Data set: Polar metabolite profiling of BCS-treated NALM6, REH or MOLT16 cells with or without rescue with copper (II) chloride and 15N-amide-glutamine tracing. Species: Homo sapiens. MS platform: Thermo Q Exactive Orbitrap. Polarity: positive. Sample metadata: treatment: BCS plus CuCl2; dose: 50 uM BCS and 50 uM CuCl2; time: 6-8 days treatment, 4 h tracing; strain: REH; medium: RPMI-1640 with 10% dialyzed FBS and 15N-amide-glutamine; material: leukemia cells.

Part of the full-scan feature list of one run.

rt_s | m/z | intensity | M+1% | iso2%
697 | 252.992 | 5.4e5 | - | -
697 | 334.984 | 1.5e5 | - | -
697 | 507.091 | 1.0e5 | - | -
697 | 232.064 | 9.8e4 | - | -
697 | 398.108 | 8.5e4 | - | -
697 | 468.016 | 8.3e4 | - | -
697 | 303.031 | 7.4e4 | - | -
697 | 267.118 | 7.3e4 | - | -
698 | 181.009 | 6.5e5 | - | -
698 | 645.129 | 3.0e5 | - | -
698 | 330.028 | 2.7e5 | - | -
698 | 251.027 | 1.5e5 | - | -
698 | 519.104 | 6.8e4 | - | -
700 | 246.000 | 8.2e5 | - | -
700 | 425.083 | 1.9e5 | - | -
700 | 231.030 | 1.2e5 | - | -
700 | 261.036 | 1.1e5 | - | -
701 | 162.040 | 2.9e5 | - | -
701 | 474.085 | 2.0e5 | - | -
701 | 340.079 | 1.9e5 | - | -
701 | 333.042 | 1.3e5 | - | -
701 | 290.097 | 8.9e4 | - | -
703 | 236.124 | 7.4e5 | 9 | -
703 | 327.102 | 1.4e5 | - | -
703 | 395.109 | 1.2e5 | - | -
703 | 437.104 | 9.4e4 | - | -
703 | 343.084 | 8.0e4 | - | -
704 | 147.029 | 6.3e5 | - | -
704 | 346.087 | 2.3e5 | - | -
704 | 274.066 | 1.3e5 | - | -
704 | 410.091 | 8.7e4 | - | -
704 | 202.181 | 8.7e4 | - | -
704 | 485.012 | 7.3e4 | - | -
704 | 113.023 | 6.8e4 | - | -
706 | 260.039 | 6.1e5 | 9 | -
706 | 129.018 | 2.2e5 | - | -
706 | 336.091 | 2.2e5 | - | -
706 | 469.129 | 2.1e5 | - | -
706 | 172.024 | 1.9e5 | - | -
706 | 275.050 | 1.4e5 | - | -
706 | 449.034 | 1.4e5 | - | -
706 | 742.002 | 1.2e5 | - | -
706 | 126.019 | 7.5e4 | - | -
706 | 259.055 | 7.3e4 | - | -
707 | 216.050 | 6.1e5 | - | -
707 | 383.092 | 3.6e5 | 18 | -
707 | 386.079 | 3.0e5 | - | -
707 | 255.008 | 2.4e5 | - | -
707 | 193.009 | 1.7e5 | - | -
707 | 445.038 | 1.6e5 | - | -
707 | 268.065 | 1.6e5 | - | -
707 | 444.078 | 1.5e5 | - | -
707 | 405.074 | 1.4e5 | - | -
707 | 302.097 | 1.4e5 | - | -
707 | 434.091 | 1.2e5 | - | -
707 | 487.028 | 1.2e5 | - | -
707 | 740.008 | 1.1e5 | - | -
707 | 448.050 | 9.6e4 | - | -
707 | 261.021 | 8.2e4 | - | -
707 | 467.022 | 8.1e4 | - | -
707 | 414.977 | 7.3e4 | - | -
709 | 613.155 | 6.7e5 | 24 | 9
709 | 233.026 | 5.4e5 | - | -
709 | 319.064 | 2.7e5 | - | -
709 | 320.107 | 2.2e5 | - | -
709 | 332.044 | 1.3e5 | - | -
709 | 238.038 | 1.3e5 | - | -
709 | 443.094 | 1.1e5 | - | -
709 | 356.081 | 1.1e5 | - | -
709 | 451.050 | 1.1e5 | - | -
709 | 291.031 | 9.1e4 | - | -
709 | 240.050 | 8.9e4 | - | -
709 | 635.138 | 8.7e4 | - | -
709 | 264.082 | 8.7e4 | - | -
709 | 472.129 | 8.5e4 | - | -
709 | 187.035 | 7.1e4 | - | -
709 | 234.076 | 7.0e4 | - | -
709 | 127.050 | 6.7e4 | - | -
710 | 319.076 | 5.1e5 | - | -
710 | 174.998 | 3.9e5 | - | -
710 | 211.019 | 2.7e5 | - | -
710 | 360.052 | 2.5e5 | - | -
710 | 598.000 | 2.2e5 | 33 | -
710 | 336.999 | 2.0e5 | - | -
710 | 446.093 | 1.3e5 | - | -
710 | 266.026 | 1.2e5 | - | -
710 | 616.159 | 1.1e5 | - | -
710 | 467.008 | 1.0e5 | - | -
710 | 462.055 | 9.2e4 | - | -
710 | 450.087 | 8.3e4 | - | -
712 | 338.071 | 4.1e5 | - | -
712 | 220.093 | 2.6e5 | - | -
712 | 337.075 | 2.3e5 | - | -
712 | 289.066 | 2.0e5 | - | -
712 | 323.045 | 1.6e5 | - | -
712 | 355.097 | 1.4e5 | - | -
712 | 249.107 | 9.6e4 | - | -
712 | 172.061 | 8.8e4 | - | -
712 | 398.091 | 8.7e4 | - | -
712 | 326.070 | 7.4e4 | - | -
712 | 312.114 | 6.7e4 | - | -
713 | 244.045 | 7.4e5 | 11 | -
713 | 443.051 | 5.1e5 | 21 | -
713 | 619.163 | 4.9e5 | 23 | -
713 | 348.055 | 3.5e5 | - | -
713 | 465.032 | 2.7e5 | 26 | -
713 | 269.037 | 2.0e5 | - | -
713 | 165.051 | 1.7e5 | - | -
713 | 261.071 | 1.7e5 | - | -
713 | 166.065 | 1.2e5 | - | -
713 | 226.034 | 1.1e5 | - | -
713 | 274.040 | 1.0e5 | - | -
713 | 289.102 | 9.6e4 | - | -
713 | 593.080 | 8.6e4 | - | -
713 | 697.049 | 8.2e4 | - | -
713 | 460.078 | 8.2e4 | - | -
715 | 82.014 | 2.0e5 | - | -
715 | 124.041 | 1.3e5 | - | -
715 | 203.150 | 1.2e5 | - | -
715 | 259.092 | 1.2e5 | - | -
715 | 194.030 | 1.0e5 | - | -
715 | 180.078 | 9.4e4 | - | -
715 | 315.066 | 9.3e4 | - | -
715 | 211.003 | 7.7e4 | - | -
715 | 263.050 | 7.3e4 | - | -
715 | 506.076 | 6.7e4 | - | -
716 | 195.025 | 8.3e5 | - | -
716 | 277.102 | 4.1e5 | - | -
716 | 236.051 | 2.5e5 | - | -
716 | 344.058 | 2.2e5 | - | -
716 | 213.036 | 1.5e5 | - | -
716 | 265.066 | 1.1e5 | - | -
716 | 196.026 | 1.1e5 | - | -
716 | 141.051 | 7.6e4 | - | -
716 | 360.032 | 7.5e4 | - | -
716 | 211.035 | 7.0e4 | - | -
718 | 164.067 | 8.3e5 | 11 | -
718 | 388.047 | 8.0e5 | 15 | -
718 | 176.103 | 2.7e5 | - | -
718 | 404.021 | 1.5e5 | - | -
718 | 197.023 | 1.1e5 | - | -
718 | 411.123 | 9.3e4 | - | -
718 | 344.990 | 8.3e4 | - | -
718 | 190.119 | 7.2e4 | - | -
719 | 126.055 | 8.4e5 | - | -
719 | 115.039 | 1.1e5 | - | -
719 | 454.096 | 1.1e5 | - | -
721 | 144.066 | 6.6e5 | - | -
721 | 150.027 | 1.1e5 | - | -
721 | 746.096 | 1.0e5 | - | -
721 | 467.114 | 8.1e4 | - | -
722 | 263.087 | 5.7e5 | 12 | -
722 | 117.114 | 1.2e5 | - | -
722 | 90.091 | 8.5e4 | - | -
722 | 207.109 | 6.9e4 | - | -
724 | 245.076 | 2.5e5 | - | -
724 | 259.021 | 8.3e4 | - | -
725 | 249.071 | 4.9e5 | - | -
725 | 428.082 | 3.2e5 | 12 | -
725 | 180.079 | 8.8e4 | - | -
725 | 180.095 | 7.7e4 | - | -
727 | 410.072 | 1.4e5 | - | -
727 | 427.086 | 7.9e4 | - | -
727 | 618.070 | 7.2e4 | - | -
727 | 433.038 | 6.8e4 | - | -
728 | 376.086 | 7.1e4 | - | -
730 | 717.976 | 1.6e5 | 38 | -
730 | 739.959 | 7.5e4 | - | -
730 | 201.040 | 6.8e4 | - | -
731 | 506.943 | 3.3e5 | - | -
731 | 523.972 | 1.2e5 | - | -
731 | 529.938 | 1.1e5 | - | -
731 | 570.950 | 8.9e4 | - | -
731 | 529.924 | 8.3e4 | - | -
731 | 618.195 | 8.2e4 | - | -
731 | 505.095 | 7.9e4 | - | -
731 | 618.321 | 7.8e4 | - | -
733 | 484.975 | 7.0e5 | - | -
733 | 524.970 | 3.6e5 | 26 | 15
733 | 547.973 | 3.2e5 | - | -
733 | 142.939 | 1.1e5 | - | -
733 | 566.977 | 8.9e4 | - | -
733 | 525.954 | 7.0e4 | - | -
734 | 502.003 | 5.6e5 | - | -
734 | 384.076 | 4.2e5 | 13 | -
734 | 475.082 | 1.4e5 | - | -
734 | 617.945 | 8.7e4 | - | -
736 | 320.060 | 7.4e5 | 11 | -
736 | 310.007 | 1.6e5 | - | -
736 | 389.031 | 1.5e5 | - | -
736 | 444.030 | 1.5e5 | - | -
736 | 243.026 | 1.3e5 | - | -
736 | 97.029 | 1.0e5 | - | -
736 | 176.995 | 9.5e4 | - | -
736 | 97.027 | 7.9e4 | - | -
737 | 417.969 | 1.9e5 | - | -
737 | 401.102 | 1.3e5 | - | -
737 | 292.981 | 1.1e5 | - | -
737 | 613.122 | 1.1e5 | - | -
737 | 184.108 | 1.0e5 | - | -
739 | 256.030 | 2.0e5 | - | -
739 | 245.040 | 1.8e5 | - | -
739 | 305.060 | 1.1e5 | - | -
739 | 439.938 | 1.1e5 | - | -
740 | 297.055 | 3.0e5 | 17 | -
740 | 127.039 | 8.8e4 | - | -
740 | 440.961 | 7.6e4 | - | -
742 | 341.002 | 5.8e5 | 9 | -
742 | 236.998 | 9.2e4 | - | -
742 | 225.016 | 9.1e4 | - | -
742 | 400.968 | 8.2e4 | - | -
742 | 128.107 | 7.6e4 | - | -
743 | 362.984 | 2.9e5 | - | -
743 | 384.966 | 1.5e5 | - | -
745 | 385.047 | 9.8e4 | - | -
746 | 362.082 | 2.5e5 | - | -
746 | 396.075 | 1.3e5 | - | -
746 | 507.055 | 9.4e4 | - | -
751 | 507.955 | 4.9e5 | 23 | 12
751 | 484.989 | 4.5e5 | - | -
751 | 483.991 | 3.8e5 | - | -
751 | 289.016 | 7.2e4 | - | -
752 | 485.986 | 8.0e5 | 13 | -
752 | 505.959 | 1.9e5 | - | -
754 | 506.958 | 2.4e5 | - | -
755 | 507.110 | 1.1e5 | - | -
755 | 335.071 | 9.5e4 | - | -
755 | 249.024 | 9.3e4 | - | -
755 | 640.042 | 8.0e4 | - | -
755 | 548.987 | 7.6e4 | - | -
755 | 353.002 | 6.8e4 | - | -
757 | 271.005 | 1.7e5 | - | -
757 | 342.041 | 1.0e5 | - | -
757 | 286.979 | 9.7e4 | - | -
758 | 248.040 | 3.0e5 | - | -
758 | 400.087 | 1.6e5 | - | -
758 | 266.050 | 1.4e5 | - | -
758 | 370.075 | 8.1e4 | - | -
758 | 329.071 | 7.7e4 | - | -
758 | 292.987 | 7.4e4 | - | -
758 | 307.088 | 7.0e4 | - | -
758 | 706.078 | 6.8e4 | - | -
760 | 328.074 | 4.4e5 | - | -
760 | 306.092 | 4.0e5 | - | -
760 | 361.039 | 3.9e5 | - | -
760 | 383.021 | 3.6e5 | 17 | -
760 | 378.065 | 2.0e5 | - | -
760 | 398.994 | 7.2e4 | - | -
760 | 493.094 | 6.6e4 | - | -
761 | 189.160 | 2.9e5 | - | -
761 | 359.057 | 2.8e5 | - | -
761 | 284.059 | 2.0e5 | - | -
761 | 263.087 | 1.6e5 | - | -
761 | 392.081 | 9.8e4 | - | -
761 | 403.060 | 9.6e4 | - | -
761 | 344.048 | 9.5e4 | - | -
763 | 710.217 | 2.9e5 | - | -
763 | 993.303 | 1.2e5 | - | -
763 | 994.105 | 1.0e5 | - | -
764 | 710.503 | 2.6e5 | - | -
764 | 710.360 | 2.1e5 | - | -
764 | 362.036 | 1.9e5 | - | -
764 | 828.421 | 1.7e5 | - | -
764 | 827.920 | 1.6e5 | 151 | -
764 | 345.049 | 1.4e5 | 26 | -
764 | 709.645 | 1.2e5 | - | -
764 | 828.754 | 1.1e5 | - | -
764 | 176.140 | 8.2e4 | - | -
766 | 243.964 | 7.8e5 | 7 | 6
766 | 709.931 | 3.9e5 | - | -
766 | 710.074 | 3.4e5 | - | -
766 | 284.991 | 1.9e5 | - | -
766 | 464.940 | 1.7e5 | - | -
766 | 302.242 | 1.3e5 | - | -
766 | 320.000 | 1.2e5 | - | -
766 | 483.973 | 1.0e5 | - | -
767 | 424.101 | 5.2e5 | 16 | -
767 | 407.042 | 2.6e5 | 12 | -
767 | 828.087 | 2.5e5 | - | -
767 | 234.077 | 1.6e5 | - | -
767 | 304.022 | 1.2e5 | - | -
767 | 463.071 | 1.2e5 | - | -
767 | 343.026 | 8.7e4 | - | -
767 | 994.304 | 7.0e4 | - | -
769 | 402.086 | 2.5e5 | 14 | -
769 | 259.938 | 1.0e5 | - | -
769 | 827.753 | 7.7e4 | - | -
770 | 480.098 | 3.5e5 | 21 | -
770 | 333.092 | 2.6e5 | - | -
770 | 485.053 | 1.8e5 | 19 | -
770 | 993.504 | 1.8e5 | - | -
770 | 993.704 | 1.7e5 | - | -
770 | 369.248 | 1.2e5 | - | -
772 | 621.190 | 1.2e5 | - | -
772 | 321.044 | 1.1e5 | - | -
772 | 397.087 | 9.2e4 | - | -
772 | 993.103 | 7.4e4 | - | -
773 | 116.071 | 6.3e5 | 8 | -
775 | 334.076 | 3.7e5 | 11 | -
775 | 709.788 | 2.8e5 | - | -
775 | 406.058 | 1.6e5 | - | -
775 | 115.087 | 1.5e5 | - | -
775 | 621.815 | 8.3e4 | - | -
777 | 993.904 | 1.5e5 | - | -
777 | 710.646 | 9.3e4 | - | -
778 | 621.440 | 1.8e5 | - | -
780 | 253.103 | 4.6e5 | - | -
781 | 446.094 | 1.4e5 | - | -
781 | 180.972 | 1.1e5 | - | -
783 | 184.944 | 1.2e5 | - | -
783 | 536.008 | 7.9e4 | - | -
784 | 162.962 | 2.6e5 | - | -
787 | 339.054 | 1.2e5 | - | -
790 | 621.315 | 2.1e5 | - | -
790 | 545.966 | 1.8e5 | 43 | 41
792 | 548.959 | 1.9e5 | 29 | 25
792 | 586.993 | 1.0e5 | 60 | -
792 | 566.967 | 7.3e4 | - | -
792 | 599.065 | 7.2e4 | - | -
793 | 526.990 | 5.0e5 | 12 | -
793 | 523.999 | 4.9e5 | 35 | 13
793 | 589.984 | 1.3e5 | - | -
793 | 482.114 | 1.2e5 | - | -
793 | 421.108 | 9.1e4 | - | -
793 | 171.029 | 7.7e4 | - | -
793 | 385.060 | 7.6e4 | - | -
793 | 278.133 | 6.7e4 | - | -
795 | 345.044 | 5.8e5 | 14 | -
795 | 401.010 | 5.7e5 | 16 | -
795 | 407.019 | 1.7e5 | - | -
795 | 386.071 | 1.3e5 | - | -
795 | 327.033 | 8.1e4 | - | -
796 | 317.049 | 1.2e5 | - | -
796 | 358.075 | 7.9e4 | - | -
798 | 347.071 | 7.9e5 | 12 | -
798 | 369.052 | 2.2e5 | 18 | -
799 | 621.690 | 1.1e5 | - | -
799 | 513.120 | 6.6e4 | - | -
801 | 144.102 | 2.2e5 | - | -
802 | 161.129 | 4.2e5 | 9 | -
802 | 518.075 | 6.6e4 | - | -
804 | 443.094 | 8.8e4 | - | -
804 | 373.036 | 6.6e4 | - | -
805 | 520.105 | 1.5e5 | - | -
805 | 457.074 | 1.0e5 | - | -
807 | 621.565 | 1.3e5 | - | -
808 | 371.021 | 4.5e5 | 14 | -
808 | 331.028 | 1.3e5 | - | -
810 | 366.065 | 7.8e5 | 13 | -
810 | 393.003 | 1.3e5 | - | -
813 | 348.055 | 1.0e5 | - | -
824 | 234.982 | 2.2e5 | - | -
824 | 172.982 | 8.5e4 | - | -
824 | 256.964 | 7.5e4 | - | -
828 | 188.176 | 6.7e4 | - | -
833 | 347.071 | 3.0e5 | 28 | -
833 | 190.050 | 1.0e5 | - | -
833 | 714.640 | 9.6e4 | - | -
834 | 714.722 | 8.7e4 | - | -
836 | 441.134 | 1.8e5 | - | -
836 | 382.013 | 1.8e5 | - | -
836 | 660.171 | 1.5e5 | 20 | -
836 | 407.053 | 1.3e5 | - | -
836 | 501.156 | 7.1e4 | - | -
837 | 276.070 | 6.1e5 | 10 | -
837 | 194.045 | 5.6e5 | 10 | -
837 | 212.056 | 4.2e5 | 10 | -
837 | 286.055 | 3.9e5 | 16 | -
837 | 258.060 | 3.1e5 | - | -
837 | 687.106 | 3.0e5 | 25 | -
837 | 380.128 | 2.2e5 | - | -
837 | 474.085 | 1.7e5 | 20 | -
837 | 73.902 | 1.4e5 | - | -
837 | 555.145 | 1.3e5 | - | -
837 | 710.645 | 1.1e5 | - | -
837 | 709.088 | 9.8e4 | - | -
837 | 681.096 | 9.3e4 | - | -
837 | 203.103 | 8.2e4 | - | -
837 | 779.605 | 7.2e4 | - | -
837 | 425.139 | 6.8e4 | - | -
839 | 246.181 | 4.6e5 | 13 | -
839 | 476.196 | 2.6e5 | - | -
839 | 385.071 | 1.7e5 | 26 | -
839 | 240.050 | 1.1e5 | - | -
839 | 344.035 | 1.1e5 | - | -
839 | 422.035 | 1.1e5 | - | -
839 | 322.056 | 1.1e5 | - | -
839 | 176.034 | 8.7e4 | - | -
839 | 714.973 | 8.5e4 | - | -
839 | 166.050 | 7.4e4 | - | -
839 | 401.048 | 7.1e4 | - | -
841 | 388.021 | 2.9e5 | 16 | -
841 | 468.181 | 1.2e5 | - | -
841 | 779.514 | 1.0e5 | - | -
841 | 464.004 | 1.0e5 | - | -
841 | 369.138 | 6.9e4 | - | -
841 | 400.053 | 6.7e4 | - | -
842 | 142.123 | 7.3e4 | - | -
844 | 137.117 | 1.3e5 | - | -
844 | 403.047 | 9.1e4 | - | -
